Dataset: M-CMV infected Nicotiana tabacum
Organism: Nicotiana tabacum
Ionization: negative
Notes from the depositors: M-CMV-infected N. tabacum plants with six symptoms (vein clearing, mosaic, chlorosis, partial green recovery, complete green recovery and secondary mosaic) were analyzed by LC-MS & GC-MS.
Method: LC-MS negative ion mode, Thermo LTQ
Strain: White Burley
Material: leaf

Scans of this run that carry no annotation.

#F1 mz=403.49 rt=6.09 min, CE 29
387.29:100 313.31:76 388.27:30 314.34:17 331.35:15 148.81:10 332.39:4

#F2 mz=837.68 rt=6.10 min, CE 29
559.35:100 560.37:26

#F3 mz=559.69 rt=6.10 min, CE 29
427.47:100 428.49:31

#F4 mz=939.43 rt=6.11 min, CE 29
555.30:100 907.71:78 908.69:52 556.31:45 909.66:28 540.30:6 627.35:5 628.38:4 541.41:3

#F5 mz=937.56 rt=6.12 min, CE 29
555.26:100 907.66:80 908.60:12 540.39:9 627.38:5

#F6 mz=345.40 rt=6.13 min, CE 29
313.27:100 331.32:28 314.25:24 332.32:8

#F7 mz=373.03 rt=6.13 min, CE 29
341.37:100 359.25:32 342.35:14 355.37:10 331.27:6 354.50:4 360.28:4

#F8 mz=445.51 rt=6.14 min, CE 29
313.31:100 415.33:39 314.24:20 331.26:19 427.41:14 416.42:13 191.06:12 177.05:9 295.28:6 428.53:5 332.40:4 161.83:4

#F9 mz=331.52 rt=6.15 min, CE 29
313.33:100 331.30:25 314.29:24

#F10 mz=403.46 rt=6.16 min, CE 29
387.30:100 313.33:81 388.29:31 314.23:17 331.36:16 148.88:11 332.39:3

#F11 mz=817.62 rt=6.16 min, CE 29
537.37:100 561.34:56 538.33:23 562.49:15

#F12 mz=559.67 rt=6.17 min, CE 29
427.38:100 428.43:32

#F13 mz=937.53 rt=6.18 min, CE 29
555.26:100 907.69:98 908.71:11 540.39:9 627.38:7

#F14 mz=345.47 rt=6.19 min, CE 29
313.27:100 331.22:28 314.26:24 332.28:8

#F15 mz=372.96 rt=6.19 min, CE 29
341.42:100 359.43:29 342.42:13 355.35:11 331.33:7 356.40:4 360.53:3

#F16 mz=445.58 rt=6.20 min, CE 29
313.37:100 415.39:38 331.31:19 314.34:19 427.39:14 416.45:13 190.90:11 332.38:5 295.37:4 428.39:4

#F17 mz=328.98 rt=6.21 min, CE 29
311.28:100 312.24:19 310.23:13 296.85:8 255.25:5 292.30:5 285.31:4 329.28:4 185.02:3 297.46:3

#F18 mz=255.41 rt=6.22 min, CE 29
255.31:100 237.22:8 238.19:2

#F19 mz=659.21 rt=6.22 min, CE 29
255.12:100 627.64:6

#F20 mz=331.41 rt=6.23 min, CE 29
313.24:100 314.25:25 331.19:24

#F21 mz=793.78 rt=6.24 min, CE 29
537.41:100 538.37:28 701.75:6 224.91:6 539.40:4 702.68:3

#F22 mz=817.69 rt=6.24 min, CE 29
537.38:100 561.37:94 562.43:24 538.37:22 555.41:4

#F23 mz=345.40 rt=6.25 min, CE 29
313.27:100 331.22:27 314.27:22 332.28:8

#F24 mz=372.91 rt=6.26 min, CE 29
341.47:100 359.41:22 355.47:22 328.84:9 342.43:7 298.41:5 331.31:4 358.51:3 363.34:3 354.29:3

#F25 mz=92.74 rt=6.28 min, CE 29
92.83:100 60.90:1 73.89:1

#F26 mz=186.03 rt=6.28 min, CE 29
166.94:100 167.92:59 147.98:49 123.88:44 146.96:43 165.87:41 91.73:23 92.87:20 124.96:17 145.90:15 115.92:14 90.86:14 122.86:13 140.98:13 116.80:12 121.91:12 154.98:9 148.96:9 153.99:8 110.78:7 90.03:7 135.89:6 89.08:6 134.76:6 115.07:6 87.94:5 152.96:5 133.99:5 103.81:4 185.93:4 156.15:4 139.89:4 120.88:4 128.92:4 136.74:4 111.69:3

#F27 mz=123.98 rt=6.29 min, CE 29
123.87:100 61.75:63 79.81:36 104.90:21 90.79:14 59.83:13 79.09:12 96.82:6 105.92:2

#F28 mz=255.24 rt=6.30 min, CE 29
255.21:100 237.22:15 211.18:4 236.11:4 238.17:2 227.16:2 235.36:2 192.96:1 159.08:1 160.96:1 224.09:1 113.94:1 178.96:1 209.95:1 219.01:1 110.87:1 167.16:1 187.20:1 221.97:1

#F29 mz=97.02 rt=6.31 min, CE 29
96.74:100 52.65:3

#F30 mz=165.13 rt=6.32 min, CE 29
136.76:100 120.91:90 148.86:85 146.99:53 132.74:52 165.05:43 92.79:42 100.91:33 101.97:31 74.82:28 73.80:26 133.96:22 135.89:21 119.93:15 102.89:15 86.75:12 131.74:12 60.83:12 147.93:11 149.90:11 121.96:11 99.91:11 138.01:10 135.01:10 145.97:10 75.80:9 118.95:9 59.96:8 91.74:8 114.85:7 84.87:7 104.98:7 90.85:7 105.88:6 145.02:5 87.84:5

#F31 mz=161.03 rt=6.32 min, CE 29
116.77:100 130.94:44 132.81:24 100.84:19 160.92:19 112.94:17 88.75:14 96.79:11 72.81:11 142.89:10 84.90:9 114.82:8 129.96:8 58.81:7 124.76:6 98.88:5 70.75:5 82.85:5 86.82:4 120.67:4 102.73:3

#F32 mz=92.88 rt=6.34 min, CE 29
92.80:100 91.95:18

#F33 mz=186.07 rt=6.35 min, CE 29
166.87:100 167.96:59 147.95:58 146.78:55 123.88:49 165.94:49 124.91:34 92.83:33 91.87:28 115.84:26 145.92:21 148.85:18 90.72:17 123.04:15 121.94:13 154.93:13 140.95:12 116.94:12 185.99:10 155.95:10 134.85:10 110.73:10 89.84:9 135.83:8 141.98:7 102.87:6 114.91:6 139.92:6 153.99:6 109.63:6 93.91:5 104.85:5 128.83:4 87.90:4 88.84:4 133.73:4

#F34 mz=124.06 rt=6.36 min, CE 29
61.69:100 79.74:75 123.77:69 79.09:25 104.91:22 59.82:11 103.94:9 92.92:5 105.85:4

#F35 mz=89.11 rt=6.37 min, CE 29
88.75:100 87.89:16

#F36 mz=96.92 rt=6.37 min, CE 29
96.73:100 52.69:2

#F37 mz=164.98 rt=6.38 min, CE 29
136.90:100 148.88:77 146.91:56 120.88:51 135.70:41 132.94:38 164.86:36 74.83:34 101.81:34 73.76:30 100.86:27 92.95:22 102.74:18 132.02:16 86.88:13 149.88:11 59.74:10 60.73:10 145.82:10 119.70:9 83.81:9 99.77:8 75.83:8 117.84:8 121.79:7 91.92:6 142.82:6 90.99:6 147.99:6 84.71:5 87.96:5 105.69:5 118.75:5 150.89:5 72.84:5 114.89:5

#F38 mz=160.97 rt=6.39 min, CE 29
116.76:100 130.64:52 132.81:30 112.84:22 160.89:22 100.86:19 88.74:17 72.81:17 142.93:14 96.80:13 116.04:11 82.68:9 84.73:8 58.83:8 114.86:6 132.15:6 70.71:6 98.88:5 120.83:4 133.81:3

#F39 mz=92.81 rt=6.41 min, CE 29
92.79:100 90.88:1 62.94:1

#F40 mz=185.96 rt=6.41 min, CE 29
166.89:100 123.84:40 167.92:37 147.92:37 146.90:34 165.82:30 124.88:28 91.86:28 92.90:24 140.92:18 122.80:16 90.87:13 145.89:13 115.86:12 121.81:11 148.87:10 116.94:9 141.95:9 89.87:8 120.74:7 186.00:7 154.95:7 135.17:7 93.90:5 115.06:5 153.13:5 153.99:5 109.79:4 110.80:4 135.94:4 104.92:4 169.07:3 102.98:3 108.78:3 171.99:3
